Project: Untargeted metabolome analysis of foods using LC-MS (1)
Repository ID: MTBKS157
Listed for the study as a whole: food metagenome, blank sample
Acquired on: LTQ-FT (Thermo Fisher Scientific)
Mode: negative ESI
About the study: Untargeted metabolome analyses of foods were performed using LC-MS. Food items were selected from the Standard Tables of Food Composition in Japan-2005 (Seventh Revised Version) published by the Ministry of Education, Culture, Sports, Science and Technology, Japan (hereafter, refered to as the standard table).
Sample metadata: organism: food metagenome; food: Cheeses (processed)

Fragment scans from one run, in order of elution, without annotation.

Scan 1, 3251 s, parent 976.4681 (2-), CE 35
mz,intensity
881.7758,7
893.7042,100
894.5851,8
898.4386,5
906.9000,7
915.3418,34
916.0007,49
937.6686,33
938.6315,3
959.7630,16
960.4485,4

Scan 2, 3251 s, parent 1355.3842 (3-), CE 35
mz,intensity
508.5089,22
717.3669,22
819.4662,16
942.8362,8
1087.8806,8
1095.6201,23
1143.9757,19
1177.7109,29
1178.5059,100
1224.6542,13
1228.2734,52
1241.6772,22
1249.5913,17
1268.0635,15
1312.6749,36
1335.8708,16
1337.7205,49
1338.4346,7
1475.5587,33
1633.9420,16
1844.0339,9
1919.1091,8
1932.1580,8
1959.2191,18
1977.1173,10
1991.2491,7
1992.8800,8
1994.3812,7

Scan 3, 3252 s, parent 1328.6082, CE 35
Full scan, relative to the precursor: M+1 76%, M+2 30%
mz,intensity
793.7901,4
879.2535,4
888.4701,4
907.5864,3
959.4880,11
1056.9730,9
1104.2534,3
1118.1764,5
1154.4980,10
1155.5228,94
1156.6180,14
1165.8273,3
1180.5461,3
1190.7908,4
1224.6899,8
1225.6709,59
1239.8015,5
1248.4316,4
1249.6277,100
1250.6926,12
1252.0400,4
1267.6770,36
1268.5785,5
1269.6958,6
1293.5692,4
1308.1182,6
1311.7119,37
1312.6610,14

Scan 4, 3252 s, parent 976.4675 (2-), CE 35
mz,intensity
374.0821,4
489.2724,4
733.0731,5
804.4569,8
881.8232,4
893.7351,100
894.6027,51
898.3605,65
907.1099,3
914.5901,3
915.7883,85
916.5513,10
937.3082,10
938.0190,31
939.7100,6
960.2256,80
1356.2559,4
1781.0260,3
1782.0963,3

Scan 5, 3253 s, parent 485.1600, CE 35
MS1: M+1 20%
mz,intensity
381.2064,19
405.1881,67
448.7888,5
467.2291,100

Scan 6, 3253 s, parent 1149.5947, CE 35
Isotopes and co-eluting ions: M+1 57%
mz,intensity
620.4349,20
717.3431,4
735.4982,9
755.5204,11
940.5736,9
979.6599,5
984.4098,7
1087.6913,5
1131.5854,100

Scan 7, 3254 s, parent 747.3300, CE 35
mz,intensity
354.3400,29
356.1275,3
370.3049,5
371.2430,22
374.3137,81
465.2625,5
468.1108,4
471.4716,5
489.3098,88
500.2433,4
538.3943,19
564.5237,5
582.2686,23
630.3224,5
631.3987,28
632.4007,15
667.3270,6
706.9752,4
729.4483,100

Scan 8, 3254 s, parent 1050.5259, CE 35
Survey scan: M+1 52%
mz,intensity
374.2181,20
674.2900,15
675.5513,4
733.4958,15
803.3738,4
841.5886,12
885.3657,19
918.4913,4
988.6846,4
1032.4340,100

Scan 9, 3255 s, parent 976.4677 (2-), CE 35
mz,intensity
804.4562,6
880.4002,3
881.9237,11
882.7714,3
893.3621,50
894.1998,100
898.5441,19
907.1913,3
914.4887,4
915.7349,99
916.4399,18
937.6724,36
938.5241,7
946.6968,4
960.3632,35

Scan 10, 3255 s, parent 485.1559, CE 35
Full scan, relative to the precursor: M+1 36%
mz,intensity
337.3023,3
381.2664,4
405.2036,42
467.1608,100

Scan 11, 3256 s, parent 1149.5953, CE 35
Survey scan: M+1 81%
mz,intensity
521.3603,3
620.3850,24
735.4717,14
755.5197,9
940.5112,7
961.4080,3
979.4945,4
984.5554,12
1069.5275,4
1087.5337,6
1105.7004,3
1130.3943,6
1131.5891,100

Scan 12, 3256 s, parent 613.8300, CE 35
mz,intensity
464.5527,100
571.6747,66
597.6719,25

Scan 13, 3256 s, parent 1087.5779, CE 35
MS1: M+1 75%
mz,intensity
544.2008,4
546.4098,4
657.3532,16
754.4304,6
772.4026,8
803.5107,7
861.7488,4
919.3799,7
986.6373,4
1025.6244,4
1041.2498,3
1069.6536,100

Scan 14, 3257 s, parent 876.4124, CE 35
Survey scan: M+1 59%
mz,intensity
607.5063,100
858.6620,97

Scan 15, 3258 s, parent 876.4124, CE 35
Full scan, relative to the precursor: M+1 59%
mz,intensity
474.4025,67
847.4707,70
858.5541,28
859.5117,100

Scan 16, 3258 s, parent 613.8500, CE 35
mz,intensity
385.4828,18
553.3945,52
595.4668,100
596.4859,33

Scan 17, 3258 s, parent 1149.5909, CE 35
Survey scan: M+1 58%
mz,intensity
473.5276,4
521.3691,3
620.4635,23
717.4728,5
735.4687,12
755.5094,9
940.6326,13
979.5590,6
984.6169,9
1087.5656,5
1131.5850,100

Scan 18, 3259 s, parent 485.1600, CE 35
mz,intensity
381.2223,6
405.2620,57
467.2409,100

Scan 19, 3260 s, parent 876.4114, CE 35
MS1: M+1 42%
mz,intensity
487.4722,5
614.4255,3
632.3367,14
747.4741,100
814.2296,3
858.4396,16

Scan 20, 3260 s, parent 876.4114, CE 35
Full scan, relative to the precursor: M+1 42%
mz,intensity
477.0408,5
487.0894,8
515.2590,9
533.5234,4
539.5113,7
631.7306,11
632.4194,40
746.9316,23
747.7296,100
858.4858,21

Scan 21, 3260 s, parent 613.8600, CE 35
mz,intensity
265.3054,27
467.3546,19
506.3290,88
523.1702,67
534.4229,33
551.6633,100
595.6608,38

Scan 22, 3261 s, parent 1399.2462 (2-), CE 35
mz,intensity
1355.2356,30
1377.1372,100
1377.7969,3
1380.8069,6
1976.0593,5
1994.2073,5

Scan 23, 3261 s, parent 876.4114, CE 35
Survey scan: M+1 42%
mz,intensity
488.3453,5
632.3474,5
633.3395,15
634.5284,8
658.5898,4
747.6678,23
748.4609,100
749.5330,31
859.4222,24
860.5248,14

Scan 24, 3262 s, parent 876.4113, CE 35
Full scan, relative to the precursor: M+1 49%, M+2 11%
mz,intensity
487.4593,4
632.3919,18
747.5084,100
814.4696,5
832.4435,4
858.4325,26

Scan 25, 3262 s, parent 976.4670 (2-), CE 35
mz,intensity
880.6801,5
892.7192,100
905.7040,7
914.6376,71
936.5833,30
958.4474,7
959.1236,5

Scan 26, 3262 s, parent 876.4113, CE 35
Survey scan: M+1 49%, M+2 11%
mz,intensity
317.1566,4
415.3774,3
487.3555,5
632.3695,17
633.4307,14
747.4462,100
748.5259,85
814.3228,4
832.3458,5
833.5706,7
858.4252,30
859.3940,28

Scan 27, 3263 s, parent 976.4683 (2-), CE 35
mz,intensity
473.2777,11
605.3781,12
751.7549,6
776.6603,11
817.5820,7
892.5496,88
914.5239,100
936.4738,15
945.7429,11
953.4940,4
957.3672,7
958.6106,21
1375.6649,12
1460.7416,6
1461.7062,7
1853.5778,4
1939.3619,10

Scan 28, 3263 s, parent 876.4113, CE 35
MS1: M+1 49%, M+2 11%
mz,intensity
632.4427,4
633.4047,13
634.4531,5
747.5558,22
748.4274,100
749.5275,27
815.5231,4
833.4888,5
859.3761,34
860.5034,10

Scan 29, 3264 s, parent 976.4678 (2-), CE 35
mz,intensity
892.7129,100
905.7866,7
914.6599,71
936.3716,19
937.0103,10
958.6964,13

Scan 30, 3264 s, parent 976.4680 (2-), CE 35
mz,intensity
651.6043,12
768.7457,8
800.5333,8
860.4202,14
880.5450,28
892.5719,46
914.4130,100
920.5638,54
936.5906,20
1425.1696,15
1774.0632,17
1949.6127,26
